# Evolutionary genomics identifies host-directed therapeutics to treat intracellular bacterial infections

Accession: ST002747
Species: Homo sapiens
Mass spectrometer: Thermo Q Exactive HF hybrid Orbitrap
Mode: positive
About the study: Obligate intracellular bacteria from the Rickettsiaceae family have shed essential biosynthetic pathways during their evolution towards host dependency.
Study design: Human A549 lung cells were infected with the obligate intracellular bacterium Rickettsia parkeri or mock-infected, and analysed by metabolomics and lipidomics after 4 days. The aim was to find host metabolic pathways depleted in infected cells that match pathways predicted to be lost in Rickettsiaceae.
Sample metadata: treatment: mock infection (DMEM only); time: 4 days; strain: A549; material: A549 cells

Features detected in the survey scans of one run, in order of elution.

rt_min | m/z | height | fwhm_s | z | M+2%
10.70 | 958.823 | 6.6e6 | 6 | 1 | -
10.70 | 810.755 | 3.0e6 | 10 | - | -
10.70 | 225.447 | 2.5e6 | 16 | - | -
10.70 | 930.763 | 9.9e5 | 3 | - | -
10.71 | 964.830 | 4.4e6 | 12 | - | -
10.71 | 1034.912 | 3.0e6 | 9 | - | -
10.72 | 864.838 | 1.4e6 | 8 | 1 | -
10.72 | 1060.926 | 1.4e6 | 11 | 1 | -
10.72 | 780.744 | 1.1e7 | 8 | 1 | 18
10.72 | 789.733 | 1.3e6 | 7 | - | -
10.72 | 982.791 | 1.0e6 | 4 | - | -
10.73 | 965.835 | 3.7e6 | 12 | - | -
10.73 | 1035.914 | 2.3e6 | 16 | - | -
10.73 | 991.849 | 2.0e6 | 10 | - | -
10.73 | 850.822 | 1.5e6 | 6 | 1 | -
10.73 | 329.005 | 1.3e6 | 7 | - | -
10.73 | 921.812 | 1.2e6 | 7 | - | -
10.73 | 563.504 | 1.1e6 | 8 | - | -
10.73 | 1504.102 | 9.4e5 | 9 | - | -
10.73 | 844.776 | 8.6e5 | 14 | - | -
10.74 | 932.807 | 8.5e6 | 7 | 1 | -
10.74 | 1029.866 | 2.9e6 | 14 | - | -
10.74 | 955.773 | 2.4e6 | 21 | 1 | -
10.74 | 509.493 | 1.9e6 | 7 | 1 | -
10.74 | 562.528 | 1.6e6 | 10 | - | -
10.74 | 841.727 | 1.2e6 | 10 | 1 | -
10.74 | 424.363 | 9.1e5 | 17 | - | -
10.74 | 1002.848 | 8.6e6 | 14 | 1 | -
10.74 | 1021.898 | 2.3e6 | 21 | - | -
10.74 | 981.789 | 1.3e6 | 5 | - | -
10.74 | 547.472 | 1.2e6 | 15 | - | -
10.74 | 763.718 | 8.9e5 | 3 | - | -
10.74 | 911.745 | 8.4e5 | 4 | - | -
10.74 | 1475.068 | 8.2e5 | 4 | - | -
10.75 | 880.781 | 9.7e6 | 5 | 1 | -
10.75 | 990.845 | 2.3e6 | 12 | - | -
10.75 | 921.730 | 1.7e6 | 12 | 1 | -
10.75 | 992.852 | 1.2e6 | 10 | - | -
10.75 | 589.520 | 1.1e6 | 6 | - | -
10.76 | 876.836 | 3.1e6 | 9 | 1 | -
10.76 | 902.851 | 2.6e6 | 8 | 1 | -
10.76 | 839.781 | 1.9e6 | 7 | - | -
10.77 | 1028.863 | 4.1e6 | 13 | - | -
10.77 | 867.742 | 3.1e6 | 8 | 1 | -
10.77 | 790.739 | 1.1e6 | 7 | - | -
10.77 | 969.862 | 1.0e6 | 11 | - | -
10.77 | 649.519 | 9.4e5 | 5 | 1 | -
10.77 | 985.841 | 2.7e6 | 6 | - | -
10.77 | 1011.857 | 1.0e6 | 9 | - | -
10.77 | 948.749 | 8.7e5 | 6 | - | -
10.78 | 808.767 | 6.2e6 | 8 | 1 | -
10.78 | 561.524 | 4.4e6 | 10 | - | -
10.78 | 890.855 | 3.2e6 | 9 | 1 | -
10.78 | 811.716 | 1.8e6 | 7 | 1 | -
10.78 | 815.749 | 1.1e6 | 5 | - | -
10.79 | 535.509 | 5.8e6 | 10 | 1 | -
10.79 | 301.797 | 2.2e6 | 5 | - | -
10.79 | 894.756 | 1.7e6 | 6 | 1 | -
10.79 | 222.197 | 8.7e5 | 9 | - | -
10.79 | 916.871 | 2.5e6 | 7 | 1 | -
10.79 | 835.786 | 1.4e6 | 9 | - | -
10.81 | 931.773 | 9.0e6 | 9 | 1 | 20
10.81 | 984.838 | 3.5e6 | 6 | - | -
10.81 | 893.756 | 2.9e6 | 8 | - | -
10.81 | 231.700 | 2.3e6 | 11 | - | -
10.81 | 301.787 | 2.1e6 | 5 | - | -
10.81 | 231.951 | 1.6e6 | 10 | - | -
10.81 | 947.745 | 1.5e6 | 8 | - | -
10.81 | 993.857 | 1.2e6 | 6 | - | -
10.81 | 638.656 | 1.2e6 | 13 | - | -
10.81 | 870.791 | 1.1e6 | 12 | 1 | -
10.81 | 946.823 | 1.1e6 | 5 | - | -
10.81 | 502.293 | 8.3e5 | 6 | - | -
10.82 | 906.755 | 3.6e6 | 6 | - | -
10.82 | 958.786 | 2.0e6 | 7 | - | -
10.82 | 900.906 | 1.7e6 | 5 | - | -
10.82 | 231.707 | 1.5e6 | 10 | 2 | -
10.82 | 837.732 | 1.4e6 | 10 | 1 | -
10.82 | 231.958 | 9.8e5 | 14 | - | -
10.82 | 766.582 | 9.7e5 | 12 | - | -
10.82 | 521.513 | 9.3e5 | 15 | - | -
10.82 | 973.760 | 7.9e5 | 7 | - | -
10.82 | 1022.911 | 5.6e6 | 10 | 1 | -
10.82 | 587.541 | 9.9e5 | 8 | - | -
10.84 | 1036.926 | 6.3e6 | 9 | 1 | 30
10.85 | 391.285 | 1.1e6 | 16 | - | -
10.85 | 947.827 | 9.7e5 | 4 | - | -
10.85 | 913.762 | 8.7e6 | 5 | 1 | 20
10.85 | 966.888 | 6.4e6 | 5 | 1 | 24
10.85 | 563.540 | 6.2e6 | 5 | 1 | 11
10.85 | 537.523 | 4.3e6 | 5 | - | -
10.85 | 957.788 | 4.1e6 | 7 | - | -
10.85 | 896.807 | 2.2e6 | 7 | 1 | -
10.85 | 892.782 | 1.3e6 | 3 | - | -
10.85 | 238.204 | 1.1e6 | 9 | - | -
10.85 | 227.448 | 1.1e6 | 5 | - | -
10.85 | 220.694 | 1.1e6 | 5 | - | -
10.85 | 929.738 | 9.4e5 | 6 | - | -
10.85 | 903.722 | 9.0e5 | 4 | - | -
10.85 | 238.455 | 8.0e5 | 8 | - | -
